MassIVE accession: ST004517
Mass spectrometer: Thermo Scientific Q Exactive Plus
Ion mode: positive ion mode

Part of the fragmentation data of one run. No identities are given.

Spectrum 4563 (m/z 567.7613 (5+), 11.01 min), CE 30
564.756 | 155; 564.556 | 230; 564.358 | 457; 564.157 | 257; 561.352 | 174; 561.152 | 407; 560.951 | 454; 560.751 | 281; 353.217 | 139; 327.201 | 134; 309.191 | 127; 295.691 | 186; 283.175 | 153; 273.678 | 244; 265.165 | 249; 251.665 | 299; 243.152 | 311; 229.652 | 271; 221.640 | 147; 221.139 | 1000; 207.639 | 179; 199.125 | 615

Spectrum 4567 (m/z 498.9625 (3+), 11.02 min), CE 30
739.930 | 65; 739.426 | 107; 643.912 | 46; 643.406 | 68; 634.894 | 49; 612.879 | 57; 325.127 | 48; 281.102 | 60; 238.079 | 123; 237.076 | 993; 229.652 | 46; 221.138 | 102; 199.124 | 57; 194.053 | 101; 193.050 | 1000; 177.112 | 216; 149.023 | 342; 133.086 | 550; 131.070 | 49; 124.081 | 50; 110.036 | 153; 103.039 | 46

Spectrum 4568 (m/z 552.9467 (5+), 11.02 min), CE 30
549.741 | 188; 549.542 | 174; 546.338 | 193; 353.218 | 143; 327.200 | 156; 309.192 | 146; 295.691 | 143; 285.517 | 135; 283.176 | 206; 273.678 | 183; 270.840 | 120; 265.165 | 316; 251.665 | 214; 243.152 | 450; 229.652 | 250; 221.640 | 140; 221.139 | 1000; 219.123 | 112; 207.639 | 188; 199.627 | 124; 199.125 | 693; 190.120 | 118

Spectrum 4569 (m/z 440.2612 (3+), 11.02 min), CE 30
413.180 | 72; 369.155 | 154; 325.128 | 181; 295.147 | 281; 281.103 | 174; 273.133 | 192; 251.121 | 130; 237.076 | 106; 221.138 | 54; 199.125 | 55; 198.088 | 40; 193.050 | 192; 177.112 | 167; 176.075 | 63; 154.063 | 80; 149.024 | 85; 133.086 | 532; 131.070 | 45; 110.538 | 164; 110.036 | 1000; 102.068 | 81; 97.426 | 99

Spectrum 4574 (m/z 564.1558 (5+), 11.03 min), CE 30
679.418 | 99; 371.227 | 105; 353.219 | 108; 327.201 | 90; 317.704 | 125; 309.190 | 149; 300.190 | 138; 295.692 | 123; 285.516 | 109; 283.173 | 168; 273.678 | 242; 270.841 | 180; 265.164 | 337; 251.664 | 341; 243.653 | 127; 243.152 | 323; 229.652 | 294; 221.641 | 109; 221.138 | 1000; 207.639 | 157; 199.627 | 103; 199.125 | 596

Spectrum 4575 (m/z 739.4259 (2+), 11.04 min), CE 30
1225.753 | 24; 1224.756 | 46; 739.427 | 276; 731.415 | 58; 730.914 | 93; 722.406 | 24; 721.910 | 41; 413.180 | 25; 369.154 | 57; 325.128 | 61; 281.102 | 132; 238.079 | 89; 237.076 | 1000; 229.652 | 29; 221.139 | 41; 194.053 | 33; 193.050 | 425; 177.112 | 106; 149.023 | 158; 133.086 | 303; 117.091 | 27; 110.036 | 195

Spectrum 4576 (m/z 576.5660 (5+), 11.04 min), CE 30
573.562 | 190; 573.362 | 257; 573.163 | 376; 572.963 | 182; 569.956 | 305; 569.757 | 432; 569.556 | 221; 353.218 | 148; 320.542 | 126; 317.705 | 171; 309.191 | 156; 295.691 | 147; 283.175 | 154; 273.678 | 173; 265.165 | 259; 251.665 | 247; 243.152 | 365; 229.652 | 292; 221.640 | 143; 221.139 | 1000; 207.639 | 141; 199.125 | 608

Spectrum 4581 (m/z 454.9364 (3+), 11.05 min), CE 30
443.585 | 59; 413.180 | 83; 369.154 | 161; 325.128 | 177; 317.159 | 92; 295.146 | 134; 281.102 | 177; 273.634 | 55; 273.133 | 148; 251.120 | 122; 237.076 | 100; 229.107 | 47; 221.138 | 64; 198.088 | 61; 193.049 | 169; 177.112 | 153; 176.076 | 85; 149.023 | 101; 133.086 | 407; 110.538 | 135; 110.036 | 1000; 102.068 | 46

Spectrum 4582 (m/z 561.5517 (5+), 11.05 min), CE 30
558.547 | 284; 558.349 | 238; 555.142 | 154; 554.941 | 158; 554.741 | 142; 353.218 | 131; 327.203 | 155; 317.704 | 129; 309.191 | 150; 300.190 | 114; 295.691 | 141; 285.515 | 159; 283.175 | 176; 273.677 | 187; 265.165 | 274; 251.664 | 205; 243.152 | 408; 229.652 | 275; 221.138 | 1000; 219.123 | 116; 207.639 | 190; 199.125 | 621

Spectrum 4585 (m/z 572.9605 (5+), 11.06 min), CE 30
569.754 | 121; 353.218 | 119; 339.718 | 154; 335.217 | 111; 327.201 | 135; 314.867 | 144; 309.190 | 115; 300.191 | 106; 295.691 | 215; 285.516 | 155; 283.175 | 167; 273.678 | 286; 270.840 | 161; 265.165 | 183; 251.664 | 299; 243.652 | 163; 243.152 | 379; 229.652 | 298; 221.641 | 162; 221.138 | 1000; 207.639 | 156; 199.125 | 750

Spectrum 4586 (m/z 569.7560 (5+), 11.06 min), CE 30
567.154 | 160; 566.951 | 119; 563.546 | 123; 327.201 | 129; 317.704 | 134; 309.191 | 122; 300.191 | 134; 295.691 | 146; 285.515 | 127; 283.174 | 175; 273.677 | 170; 270.840 | 193; 265.165 | 304; 251.665 | 316; 243.652 | 115; 243.152 | 436; 229.652 | 223; 221.640 | 139; 221.139 | 1000; 207.639 | 167; 199.627 | 150; 199.125 | 601

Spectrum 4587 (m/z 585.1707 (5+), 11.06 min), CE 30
582.366 | 222; 582.168 | 429; 581.968 | 576; 581.768 | 315; 578.963 | 162; 578.763 | 399; 578.563 | 507; 578.362 | 236; 353.217 | 129; 327.201 | 124; 317.704 | 173; 295.691 | 152; 285.515 | 131; 283.175 | 148; 273.678 | 173; 265.165 | 267; 251.665 | 236; 243.152 | 330; 229.652 | 299; 221.640 | 164; 221.139 | 1000; 207.639 | 160

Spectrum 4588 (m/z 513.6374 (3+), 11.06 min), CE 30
761.939 | 52; 761.440 | 63; 665.922 | 50; 665.420 | 67; 656.907 | 55; 643.408 | 63; 634.893 | 62; 325.130 | 41; 281.102 | 65; 238.079 | 130; 237.076 | 1000; 221.138 | 92; 199.125 | 55; 194.053 | 85; 193.050 | 961; 177.112 | 203; 149.023 | 338; 133.086 | 489; 131.071 | 41; 124.081 | 45; 117.091 | 41; 110.036 | 171

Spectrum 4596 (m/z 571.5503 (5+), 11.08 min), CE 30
459.281 | 83; 415.254 | 90; 371.230 | 136; 353.217 | 131; 327.202 | 170; 309.192 | 118; 299.140 | 89; 283.175 | 212; 273.678 | 118; 265.165 | 346; 251.665 | 158; 243.653 | 137; 243.152 | 438; 239.149 | 86; 229.652 | 122; 222.142 | 92; 221.640 | 212; 221.139 | 1000; 219.124 | 107; 207.639 | 110; 199.627 | 186; 199.125 | 789

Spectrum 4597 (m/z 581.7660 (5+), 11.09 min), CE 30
578.561 | 121; 394.273 | 148; 353.218 | 166; 317.704 | 151; 314.866 | 109; 309.191 | 130; 305.866 | 110; 300.191 | 149; 295.690 | 187; 291.192 | 118; 285.515 | 154; 283.176 | 161; 273.678 | 220; 270.840 | 120; 265.165 | 224; 251.664 | 290; 243.152 | 405; 229.652 | 269; 221.641 | 119; 221.139 | 1000; 207.639 | 145; 199.627 | 123

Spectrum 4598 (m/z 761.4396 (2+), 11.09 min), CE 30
1269.788 | 32; 1268.783 | 51; 761.440 | 463; 753.429 | 99; 752.927 | 120; 744.416 | 28; 743.916 | 31; 413.180 | 31; 369.154 | 62; 325.128 | 76; 281.102 | 223; 273.678 | 28; 251.665 | 35; 238.079 | 88; 237.076 | 1000; 229.652 | 38; 221.138 | 55; 193.050 | 436; 177.112 | 118; 149.023 | 181; 133.086 | 344; 110.036 | 236

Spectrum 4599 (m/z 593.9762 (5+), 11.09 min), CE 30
591.371 | 210; 591.175 | 275; 590.974 | 462; 590.773 | 772; 590.572 | 295; 587.769 | 216; 587.569 | 443; 587.368 | 580; 587.166 | 246; 353.217 | 164; 339.718 | 176; 317.705 | 157; 295.691 | 208; 283.174 | 181; 273.677 | 237; 265.164 | 286; 251.665 | 323; 243.152 | 435; 229.651 | 268; 221.640 | 224; 221.139 | 1000; 207.066 | 214

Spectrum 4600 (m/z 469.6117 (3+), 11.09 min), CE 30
458.260 | 55; 413.180 | 70; 369.155 | 131; 325.128 | 179; 317.160 | 69; 295.146 | 83; 281.102 | 207; 273.133 | 104; 251.121 | 70; 237.076 | 108; 221.138 | 49; 198.089 | 53; 193.049 | 184; 177.112 | 144; 176.076 | 69; 154.062 | 44; 149.023 | 105; 133.086 | 392; 131.070 | 36; 110.538 | 115; 110.036 | 1000; 102.068 | 36

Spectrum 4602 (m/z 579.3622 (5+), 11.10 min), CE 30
576.163 | 213; 575.955 | 286; 575.756 | 115; 572.756 | 141; 572.550 | 113; 371.227 | 98; 353.217 | 138; 327.201 | 139; 309.192 | 130; 283.175 | 201; 273.679 | 137; 270.840 | 116; 265.165 | 306; 251.665 | 237; 243.151 | 416; 229.652 | 208; 221.640 | 156; 221.139 | 1000; 219.124 | 117; 207.639 | 138; 199.627 | 119; 199.125 | 732

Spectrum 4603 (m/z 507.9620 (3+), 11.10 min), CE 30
369.153 | 48; 283.175 | 56; 281.102 | 92; 251.665 | 52; 243.151 | 62; 238.079 | 139; 237.076 | 1000; 229.651 | 52; 221.138 | 188; 199.125 | 84; 194.052 | 90; 193.050 | 797; 177.112 | 357; 175.097 | 55; 155.099 | 102; 149.023 | 281; 146.094 | 81; 133.086 | 861; 131.070 | 111; 124.081 | 108; 117.091 | 80; 110.036 | 302

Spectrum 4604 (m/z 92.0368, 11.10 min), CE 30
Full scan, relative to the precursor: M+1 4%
89.002 | 453; 59.931 | 199; 52.019 | 1000

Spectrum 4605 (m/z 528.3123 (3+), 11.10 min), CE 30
783.452 | 52; 687.932 | 52; 687.433 | 70; 665.922 | 56; 665.420 | 96; 657.408 | 54; 656.905 | 69; 325.129 | 55; 281.102 | 68; 273.678 | 47; 238.080 | 118; 237.076 | 956; 221.139 | 105; 199.125 | 66; 194.053 | 98; 193.050 | 1000; 177.112 | 235; 149.023 | 340; 133.086 | 540; 124.081 | 61; 117.091 | 46; 110.036 | 169

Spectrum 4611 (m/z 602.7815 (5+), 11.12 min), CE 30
723.446 | 127; 600.179 | 159; 599.978 | 323; 599.779 | 612; 599.578 | 794; 599.378 | 446; 596.574 | 184; 596.374 | 502; 596.174 | 762; 595.972 | 225; 361.730 | 138; 327.202 | 129; 295.691 | 135; 283.175 | 154; 273.677 | 217; 265.165 | 192; 251.665 | 244; 243.151 | 373; 229.652 | 311; 221.641 | 127; 221.139 | 1000; 207.639 | 155

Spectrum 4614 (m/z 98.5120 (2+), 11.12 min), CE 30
174.511 | 73; 145.980 | 65; 143.488 | 64; 131.974 | 94; 113.964 | 236; 97.010 | 126; 87.004 | 105; 81.070 | 1000; 79.054 | 188; 72.938 | 176; 70.066 | 137; 67.796 | 540; 67.792 | 178; 66.071 | 60; 57.935 | 190; 56.943 | 76; 55.966 | 54; 55.055 | 177

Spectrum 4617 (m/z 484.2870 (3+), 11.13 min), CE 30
473.270 | 50; 472.937 | 70; 413.181 | 57; 369.155 | 146; 325.129 | 169; 317.160 | 54; 295.147 | 79; 281.102 | 218; 273.134 | 89; 251.120 | 78; 237.076 | 102; 229.108 | 49; 221.139 | 82; 193.050 | 195; 177.112 | 187; 176.075 | 67; 149.023 | 107; 133.086 | 473; 124.081 | 53; 110.538 | 127; 110.036 | 1000; 102.067 | 51

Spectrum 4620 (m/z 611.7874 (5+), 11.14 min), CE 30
700.937 | 131; 611.789 | 203; 608.784 | 248; 608.583 | 514; 608.383 | 792; 608.183 | 284; 605.379 | 217; 605.179 | 495; 604.978 | 505; 604.777 | 240; 339.717 | 147; 317.705 | 132; 295.691 | 147; 285.515 | 132; 283.175 | 162; 273.678 | 192; 265.165 | 237; 251.665 | 239; 243.152 | 361; 229.652 | 278; 221.640 | 141; 221.139 | 1000

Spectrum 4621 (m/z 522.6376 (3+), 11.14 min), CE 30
369.154 | 40; 325.129 | 47; 283.174 | 41; 281.102 | 114; 243.152 | 61; 238.079 | 116; 237.076 | 1000; 229.652 | 51; 221.138 | 146; 199.125 | 108; 194.053 | 60; 193.050 | 661; 177.112 | 358; 175.097 | 49; 155.099 | 65; 149.023 | 308; 146.094 | 43; 133.086 | 667; 131.070 | 48; 124.081 | 108; 117.091 | 64; 110.036 | 335

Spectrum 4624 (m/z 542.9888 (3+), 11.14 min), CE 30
805.970 | 42; 709.950 | 42; 709.446 | 47; 687.934 | 74; 687.434 | 74; 679.421 | 59; 678.919 | 61; 281.103 | 67; 251.665 | 41; 238.079 | 145; 237.076 | 1000; 229.652 | 43; 221.139 | 103; 199.125 | 66; 194.053 | 103; 193.050 | 843; 177.112 | 224; 155.099 | 44; 149.023 | 306; 133.086 | 485; 131.070 | 43; 124.081 | 49

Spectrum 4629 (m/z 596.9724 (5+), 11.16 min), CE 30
596.974 | 231; 594.170 | 130; 593.970 | 225; 593.770 | 514; 593.569 | 707; 593.368 | 312; 590.363 | 184; 590.163 | 319; 589.961 | 123; 339.717 | 120; 327.201 | 119; 285.515 | 144; 283.175 | 166; 265.165 | 294; 251.666 | 177; 243.653 | 124; 243.152 | 358; 235.117 | 151; 229.652 | 238; 221.640 | 131; 221.139 | 1000; 207.639 | 139

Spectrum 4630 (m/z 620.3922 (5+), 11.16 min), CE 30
620.398 | 153; 617.588 | 312; 617.389 | 682; 617.188 | 768; 616.987 | 459; 614.184 | 229; 613.983 | 524; 613.784 | 447; 613.581 | 300; 353.217 | 185; 327.202 | 146; 320.542 | 154; 309.191 | 158; 295.692 | 153; 283.175 | 197; 273.678 | 195; 265.165 | 260; 251.665 | 269; 243.152 | 348; 229.652 | 293; 221.640 | 169; 221.139 | 1000

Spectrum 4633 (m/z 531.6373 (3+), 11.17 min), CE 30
325.129 | 39; 283.174 | 38; 281.102 | 116; 265.164 | 36; 251.666 | 37; 243.152 | 67; 238.079 | 112; 237.076 | 1000; 229.652 | 35; 221.139 | 191; 199.125 | 118; 194.053 | 67; 193.050 | 618; 177.112 | 326; 155.099 | 67; 149.023 | 278; 146.094 | 51; 133.086 | 652; 131.070 | 64; 124.081 | 69; 117.091 | 59; 110.036 | 296

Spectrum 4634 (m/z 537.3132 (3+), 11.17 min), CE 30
687.436 | 46; 369.156 | 41; 325.128 | 41; 281.102 | 104; 251.666 | 45; 243.152 | 66; 238.080 | 116; 237.076 | 1000; 229.651 | 50; 221.139 | 140; 199.126 | 74; 194.053 | 50; 193.050 | 646; 177.112 | 280; 155.099 | 44; 149.024 | 254; 146.094 | 40; 134.089 | 34; 133.086 | 583; 131.070 | 58; 124.081 | 72; 117.091 | 49

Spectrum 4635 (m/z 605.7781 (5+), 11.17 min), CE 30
605.780 | 236; 602.972 | 144; 602.776 | 288; 602.574 | 584; 602.373 | 676; 602.173 | 343; 599.370 | 124; 599.168 | 214; 598.969 | 316; 598.770 | 168; 587.287 | 155; 480.222 | 179; 283.175 | 224; 273.677 | 150; 265.165 | 244; 251.665 | 237; 243.152 | 274; 235.118 | 116; 229.652 | 202; 221.640 | 135; 221.139 | 1000; 207.639 | 147

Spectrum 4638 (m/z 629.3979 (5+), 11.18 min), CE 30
727.205 | 129; 629.401 | 238; 626.593 | 132; 626.393 | 305; 626.195 | 704; 625.993 | 776; 625.795 | 323; 622.988 | 166; 622.787 | 330; 622.589 | 448; 622.387 | 197; 339.717 | 135; 327.202 | 133; 309.191 | 152; 283.175 | 163; 273.678 | 202; 265.165 | 239; 251.665 | 265; 243.152 | 340; 229.652 | 250; 221.640 | 126; 221.139 | 1000

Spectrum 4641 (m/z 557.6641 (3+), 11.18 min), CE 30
827.479 | 37; 731.459 | 45; 709.947 | 69; 709.447 | 106; 701.434 | 41; 700.933 | 61; 325.128 | 42; 281.102 | 69; 251.665 | 47; 243.152 | 37; 238.079 | 108; 237.076 | 1000; 229.652 | 40; 221.138 | 94; 199.125 | 53; 194.053 | 58; 193.050 | 678; 177.112 | 216; 149.023 | 224; 133.086 | 439; 131.070 | 38; 124.081 | 37

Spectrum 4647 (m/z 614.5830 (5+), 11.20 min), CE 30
614.578 | 302; 611.781 | 138; 611.578 | 297; 611.380 | 816; 611.178 | 715; 610.978 | 396; 607.975 | 177; 607.773 | 275; 607.575 | 193; 450.199 | 194; 371.229 | 134; 337.118 | 213; 327.202 | 130; 325.126 | 138; 283.174 | 198; 273.678 | 162; 265.164 | 281; 251.664 | 219; 243.152 | 361; 229.651 | 252; 221.640 | 157; 221.138 | 1000

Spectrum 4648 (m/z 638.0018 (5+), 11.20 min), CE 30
772.487 | 125; 738.218 | 128; 638.006 | 195; 635.595 | 134; 635.394 | 178; 635.200 | 302; 634.999 | 750; 634.799 | 1000; 634.598 | 572; 631.796 | 130; 631.594 | 358; 631.394 | 468; 631.191 | 131; 327.201 | 122; 283.176 | 178; 273.678 | 173; 265.164 | 271; 251.664 | 238; 243.152 | 351; 229.652 | 231; 221.640 | 184; 221.139 | 937

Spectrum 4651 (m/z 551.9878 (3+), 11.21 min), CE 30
709.447 | 57; 700.937 | 42; 325.128 | 53; 281.102 | 165; 265.165 | 53; 243.152 | 59; 238.079 | 127; 237.076 | 1000; 229.652 | 53; 221.139 | 159; 199.125 | 91; 194.053 | 47; 193.050 | 594; 177.112 | 338; 175.097 | 43; 155.099 | 61; 149.023 | 270; 146.094 | 51; 133.086 | 657; 131.070 | 83; 124.081 | 80; 117.091 | 46

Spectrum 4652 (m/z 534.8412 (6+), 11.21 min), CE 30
503.305 | 126; 459.280 | 85; 415.254 | 109; 397.242 | 94; 371.228 | 118; 353.218 | 99; 327.201 | 155; 317.704 | 94; 309.192 | 137; 283.176 | 193; 273.677 | 131; 270.840 | 98; 265.164 | 305; 251.665 | 141; 243.653 | 109; 243.152 | 445; 239.149 | 92; 238.079 | 95; 237.076 | 318; 229.652 | 180; 221.641 | 198; 221.139 | 1000

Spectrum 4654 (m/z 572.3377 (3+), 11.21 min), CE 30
753.472 | 45; 731.958 | 68; 731.459 | 98; 723.445 | 39; 722.945 | 60; 369.155 | 38; 325.128 | 41; 281.102 | 85; 251.665 | 38; 243.151 | 39; 238.079 | 100; 237.076 | 1000; 221.138 | 91; 199.125 | 48; 194.053 | 65; 193.049 | 681; 177.112 | 225; 155.099 | 34; 149.023 | 270; 133.086 | 465; 131.070 | 43; 124.081 | 54

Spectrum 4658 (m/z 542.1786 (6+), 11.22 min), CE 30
591.361 | 100; 487.284 | 289; 481.607 | 166; 369.154 | 106; 353.217 | 139; 327.201 | 134; 325.129 | 121; 317.703 | 99; 309.191 | 129; 300.190 | 109; 295.690 | 96; 285.514 | 99; 283.175 | 203; 281.102 | 242; 273.678 | 169; 270.841 | 98; 265.164 | 270; 251.664 | 143; 243.151 | 392; 238.079 | 124; 237.076 | 1000; 229.652 | 164

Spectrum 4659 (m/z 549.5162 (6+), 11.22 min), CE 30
652.410 | 246; 635.388 | 253; 544.178 | 282; 544.013 | 316; 543.842 | 448; 353.218 | 303; 339.717 | 270; 327.201 | 286; 317.703 | 429; 309.192 | 300; 300.192 | 295; 295.693 | 251; 291.191 | 246; 285.516 | 398; 283.175 | 407; 273.678 | 351; 265.164 | 605; 256.163 | 246; 251.665 | 554; 243.152 | 1000; 237.076 | 559; 229.653 | 453

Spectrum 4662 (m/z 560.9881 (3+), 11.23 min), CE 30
325.128 | 65; 283.176 | 59; 281.102 | 170; 265.165 | 68; 251.665 | 59; 243.151 | 99; 238.079 | 107; 237.076 | 1000; 221.138 | 243; 199.125 | 163; 194.053 | 51; 193.050 | 527; 177.112 | 486; 175.096 | 54; 155.099 | 98; 149.023 | 285; 146.094 | 61; 134.089 | 52; 133.086 | 915; 131.070 | 76; 124.081 | 116; 117.091 | 75

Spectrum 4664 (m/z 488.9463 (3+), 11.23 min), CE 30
413.179 | 43; 369.154 | 90; 339.172 | 38; 325.128 | 143; 317.160 | 57; 295.146 | 38; 281.102 | 180; 237.076 | 151; 221.138 | 83; 198.089 | 62; 193.049 | 245; 177.112 | 204; 176.075 | 76; 149.023 | 129; 146.094 | 38; 133.086 | 442; 131.070 | 41; 124.080 | 52; 110.538 | 117; 110.036 | 1000; 103.039 | 233; 102.068 | 89

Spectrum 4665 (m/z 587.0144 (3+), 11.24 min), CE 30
775.484 | 40; 753.973 | 79; 753.472 | 112; 744.958 | 59; 581.340 | 53; 369.154 | 42; 325.129 | 45; 281.102 | 82; 251.664 | 40; 238.079 | 105; 237.076 | 1000; 229.652 | 64; 221.139 | 98; 199.125 | 54; 194.053 | 58; 193.049 | 727; 177.112 | 218; 155.099 | 37; 149.023 | 239; 133.086 | 472; 131.070 | 43; 124.081 | 57

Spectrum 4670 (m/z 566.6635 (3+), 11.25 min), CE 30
325.128 | 66; 281.102 | 159; 265.165 | 104; 251.665 | 77; 243.152 | 109; 238.079 | 86; 237.076 | 561; 229.651 | 75; 221.138 | 280; 199.125 | 157; 193.049 | 414; 177.112 | 572; 176.075 | 58; 175.096 | 74; 168.107 | 57; 155.099 | 116; 149.023 | 216; 146.094 | 100; 133.086 | 1000; 131.070 | 105; 124.081 | 188; 117.091 | 89

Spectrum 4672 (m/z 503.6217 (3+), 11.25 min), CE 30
413.181 | 49; 369.154 | 113; 325.128 | 172; 295.147 | 35; 281.102 | 209; 273.133 | 38; 237.076 | 143; 221.138 | 82; 199.125 | 64; 198.089 | 62; 193.050 | 253; 177.112 | 239; 176.076 | 91; 175.096 | 37; 154.062 | 51; 149.023 | 135; 134.089 | 39; 133.086 | 532; 131.070 | 60; 124.081 | 65; 110.538 | 129; 110.036 | 1000

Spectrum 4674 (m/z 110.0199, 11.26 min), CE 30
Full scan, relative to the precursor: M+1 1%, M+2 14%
97.425 | 1000

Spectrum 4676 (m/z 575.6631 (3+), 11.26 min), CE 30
283.175 | 69; 281.102 | 166; 270.841 | 51; 265.165 | 92; 251.665 | 71; 243.152 | 132; 238.079 | 88; 237.076 | 870; 229.652 | 92; 221.640 | 51; 221.139 | 261; 199.125 | 177; 193.050 | 460; 177.112 | 582; 175.096 | 54; 155.099 | 111; 149.024 | 236; 146.094 | 94; 134.089 | 54; 133.086 | 1000; 131.070 | 102; 124.081 | 163

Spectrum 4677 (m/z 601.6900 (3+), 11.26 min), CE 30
775.986 | 75; 775.486 | 119; 766.970 | 43; 601.693 | 52; 596.352 | 42; 596.016 | 48; 369.155 | 40; 325.129 | 43; 281.102 | 98; 238.079 | 110; 237.076 | 1000; 229.652 | 42; 221.139 | 93; 199.125 | 64; 194.053 | 57; 193.050 | 711; 177.112 | 213; 155.099 | 43; 149.023 | 256; 133.086 | 490; 131.070 | 40; 124.081 | 52

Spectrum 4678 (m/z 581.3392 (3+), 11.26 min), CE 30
325.129 | 73; 281.102 | 215; 265.165 | 89; 251.665 | 84; 243.151 | 129; 238.079 | 118; 237.076 | 1000; 229.652 | 83; 221.138 | 264; 207.639 | 63; 199.125 | 139; 193.049 | 631; 177.112 | 497; 175.096 | 59; 168.106 | 65; 155.099 | 111; 149.023 | 305; 146.094 | 98; 134.089 | 69; 133.086 | 983; 131.070 | 107; 124.081 | 174

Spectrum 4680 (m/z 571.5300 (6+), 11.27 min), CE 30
566.667 | 114; 566.024 | 133; 565.858 | 113; 531.311 | 107; 516.636 | 201; 371.227 | 86; 369.156 | 87; 353.216 | 125; 327.201 | 121; 325.128 | 152; 309.190 | 145; 295.691 | 99; 285.516 | 94; 283.175 | 200; 281.102 | 308; 273.677 | 146; 265.164 | 276; 251.665 | 156; 243.653 | 112; 243.152 | 322; 238.079 | 133; 237.076 | 1000

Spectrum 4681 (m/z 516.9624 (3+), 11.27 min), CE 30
369.155 | 88; 325.128 | 152; 281.102 | 187; 243.152 | 45; 237.076 | 200; 221.138 | 128; 220.102 | 49; 199.125 | 63; 198.089 | 74; 193.049 | 260; 177.112 | 282; 176.075 | 110; 155.099 | 68; 154.063 | 47; 149.023 | 184; 146.094 | 46; 133.086 | 646; 131.070 | 60; 124.080 | 64; 117.091 | 52; 110.538 | 130; 110.036 | 1000

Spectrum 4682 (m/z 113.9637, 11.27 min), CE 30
97.422 | 322; 81.742 | 152; 68.086 | 1000; 65.728 | 154; 51.307 | 162

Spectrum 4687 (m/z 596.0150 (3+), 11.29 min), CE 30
775.989 | 54; 775.484 | 61; 325.129 | 68; 281.102 | 213; 265.164 | 73; 243.152 | 60; 238.079 | 125; 237.076 | 1000; 229.652 | 69; 221.138 | 217; 199.125 | 116; 194.053 | 61; 193.049 | 518; 177.112 | 397; 176.075 | 59; 168.107 | 54; 155.099 | 85; 149.023 | 282; 146.094 | 64; 133.086 | 772; 131.070 | 83; 124.081 | 131

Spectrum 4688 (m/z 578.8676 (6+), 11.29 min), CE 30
740.464 | 122; 652.409 | 125; 573.361 | 154; 573.194 | 164; 561.411 | 330; 560.407 | 1000; 543.397 | 126; 542.395 | 261; 415.254 | 126; 371.229 | 181; 353.217 | 189; 327.199 | 157; 309.191 | 184; 300.190 | 135; 285.515 | 141; 283.175 | 260; 273.678 | 187; 265.165 | 381; 256.164 | 140; 251.665 | 215; 243.152 | 498; 239.149 | 123

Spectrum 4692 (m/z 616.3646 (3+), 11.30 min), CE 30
798.000 | 90; 797.498 | 135; 788.985 | 41; 616.367 | 58; 611.025 | 42; 610.691 | 73; 325.128 | 49; 281.102 | 143; 251.665 | 48; 243.151 | 43; 238.079 | 104; 237.076 | 1000; 229.652 | 51; 221.139 | 126; 199.125 | 71; 194.053 | 53; 193.050 | 540; 177.112 | 246; 149.023 | 239; 146.094 | 40; 133.086 | 482; 131.070 | 42

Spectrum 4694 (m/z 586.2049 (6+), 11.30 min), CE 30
581.339 | 101; 545.984 | 109; 531.310 | 216; 516.635 | 85; 464.217 | 159; 463.210 | 546; 462.203 | 1000; 419.220 | 131; 404.196 | 163; 390.181 | 100; 369.153 | 99; 360.207 | 184; 346.192 | 87; 344.178 | 111; 325.128 | 144; 309.191 | 104; 283.175 | 122; 281.102 | 250; 273.677 | 101; 265.164 | 205; 251.665 | 104; 243.152 | 274

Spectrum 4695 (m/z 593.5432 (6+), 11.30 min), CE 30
652.409 | 286; 635.386 | 248; 591.359 | 374; 590.874 | 549; 588.200 | 404; 588.038 | 537; 587.872 | 455; 459.282 | 245; 415.255 | 271; 397.244 | 301; 371.229 | 313; 353.217 | 397; 327.201 | 429; 309.192 | 365; 300.192 | 253; 295.691 | 340; 285.516 | 405; 283.175 | 558; 273.678 | 310; 270.841 | 312; 265.165 | 1000; 251.665 | 524

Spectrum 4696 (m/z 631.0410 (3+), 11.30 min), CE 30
820.516 | 40; 820.012 | 92; 819.511 | 125; 811.000 | 44; 631.042 | 91; 625.701 | 61; 625.367 | 62; 325.128 | 51; 281.102 | 102; 251.665 | 46; 243.152 | 43; 238.079 | 104; 237.076 | 1000; 229.652 | 55; 221.139 | 114; 199.125 | 59; 194.053 | 55; 193.050 | 703; 177.112 | 215; 155.099 | 41; 149.023 | 240; 133.086 | 435
